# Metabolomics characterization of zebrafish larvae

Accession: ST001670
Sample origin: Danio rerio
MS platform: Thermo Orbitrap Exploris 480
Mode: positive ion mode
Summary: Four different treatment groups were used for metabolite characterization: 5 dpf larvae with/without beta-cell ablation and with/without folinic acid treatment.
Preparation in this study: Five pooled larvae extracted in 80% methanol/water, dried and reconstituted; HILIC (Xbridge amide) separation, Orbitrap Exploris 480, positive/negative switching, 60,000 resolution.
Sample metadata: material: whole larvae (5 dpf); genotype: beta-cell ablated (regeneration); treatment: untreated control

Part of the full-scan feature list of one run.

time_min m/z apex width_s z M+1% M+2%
6.24 278.106 9.6e4 7 - - -
6.24 385.106 9.2e4 3 - - -
6.24 365.192 8.4e4 3 - - -
6.24 158.051 8.3e4 3 - - -
6.24 333.123 8.1e4 3 - - -
6.24 372.135 8.0e4 5 - - -
6.24 213.160 7.8e4 6 - - -
6.25 159.058 6.2e5 5 - - -
6.25 379.159 5.5e5 5 1 15 -
6.25 342.239 5.1e5 6 1 22 -
6.25 192.069 3.7e5 5 - - -
6.25 267.134 3.4e5 4 1 15 59
6.25 281.161 3.2e5 4 - - -
6.25 319.246 3.0e5 5 - - -
6.25 304.226 2.4e5 7 - - -
6.25 219.098 1.9e5 5 - - -
6.25 227.102 1.9e5 5 - - -
6.25 508.276 1.6e5 4 - - -
6.25 443.286 1.6e5 5 - - -
6.25 212.067 1.5e5 4 - - -
6.25 275.172 1.4e5 4 - - -
6.25 310.083 1.2e5 4 - - -
6.25 158.067 1.2e5 3 - - -
6.25 301.096 1.0e5 6 - - -
6.25 395.133 8.0e4 3 - - -
6.26 377.146 5.7e5 13 1 18 -
6.26 428.374 2.8e5 5 1 32 -
6.26 240.150 2.4e5 3 - - -
6.26 196.064 2.1e5 4 - - -
6.26 312.155 1.8e5 5 - - -
6.26 316.223 1.6e5 4 - - -
6.26 275.142 1.5e5 4 - - -
6.26 542.355 1.1e5 5 - - -
6.26 329.128 9.9e4 4 - - -
6.26 459.130 9.7e4 4 - - -
6.26 346.311 9.7e4 6 - - -
6.26 261.145 8.6e4 7 - - -
6.26 171.071 8.5e4 3 - - -
6.26 306.145 7.9e4 3 - - -
6.27 223.108 6.1e5 4 - - -
6.27 351.337 4.5e5 3 1 25 -
6.27 476.251 3.4e5 3 1 29 -
6.27 332.218 3.0e5 4 1 16 -
6.27 362.287 2.5e5 5 - - -
6.27 299.105 2.2e5 4 - - -
6.27 286.311 1.7e5 5 - - -
6.27 168.072 1.7e5 4 - - -
6.27 236.139 1.7e5 3 - - -
6.27 205.071 1.5e5 16 - - -
6.27 261.154 1.5e5 4 - - -
6.27 200.092 1.3e5 5 - - -
6.27 431.106 1.2e5 4 - - -
6.27 455.240 1.1e5 3 - - -
6.27 416.373 1.1e5 3 - - -
6.27 350.260 9.3e4 3 - - -
6.27 361.284 8.1e4 5 - - -
6.28 224.082 7.2e5 4 1 15 -
6.28 246.029 5.1e5 5 - - -
6.28 183.186 3.3e5 3 - - -
6.28 252.123 2.7e5 10 - - -
6.28 226.097 2.4e5 5 - - -
6.28 397.129 2.3e5 5 - - -
6.28 252.073 2.0e5 5 - - -
6.28 274.274 1.8e5 5 - - -
6.28 373.245 1.4e5 5 - - -
6.28 182.067 1.3e5 13 - - -
6.28 398.191 1.2e5 7 - - -
6.28 275.160 1.1e5 3 - - -
6.28 452.350 9.4e4 9 - - -
6.28 345.138 9.3e4 4 - - -
6.28 325.321 8.7e4 3 - - -
6.28 233.096 8.7e4 4 - - -
6.30 353.353 7.5e5 4 1 23 -
6.30 387.260 7.5e5 4 1 16 -
6.30 430.389 4.0e5 4 1 35 -
6.30 263.139 3.5e5 4 1 16 -
6.30 288.192 3.3e5 5 1 15 -
6.30 318.202 2.9e5 3 - - -
6.30 298.097 2.7e5 24 - - -
6.30 346.055 2.4e5 14 - - -
6.30 459.282 2.2e5 5 1 29 -
6.30 224.057 2.0e5 23 - - -
6.30 285.102 1.9e5 5 - - -
6.30 272.186 1.7e5 3 - - -
6.30 439.291 1.7e5 4 - - -
6.30 267.153 1.1e5 7 - - -
6.30 226.118 9.4e4 4 - - -
6.31 294.145 5.1e5 4 1 17 -
6.31 229.182 4.8e5 4 - - -
6.31 188.128 3.9e5 15 - - -
6.31 155.054 2.3e5 5 - - -
6.31 221.096 2.0e5 4 - - -
6.31 306.049 1.9e5 14 - - -
6.31 182.081 1.1e5 24 - - -
6.31 248.097 1.0e5 16 - - -
6.31 347.268 1.0e5 13 - - -
6.31 364.143 9.9e4 20 - - -
6.31 304.187 9.7e4 5 - - -
6.31 410.129 9.5e4 16 - - -
6.31 225.049 9.5e4 20 - - -
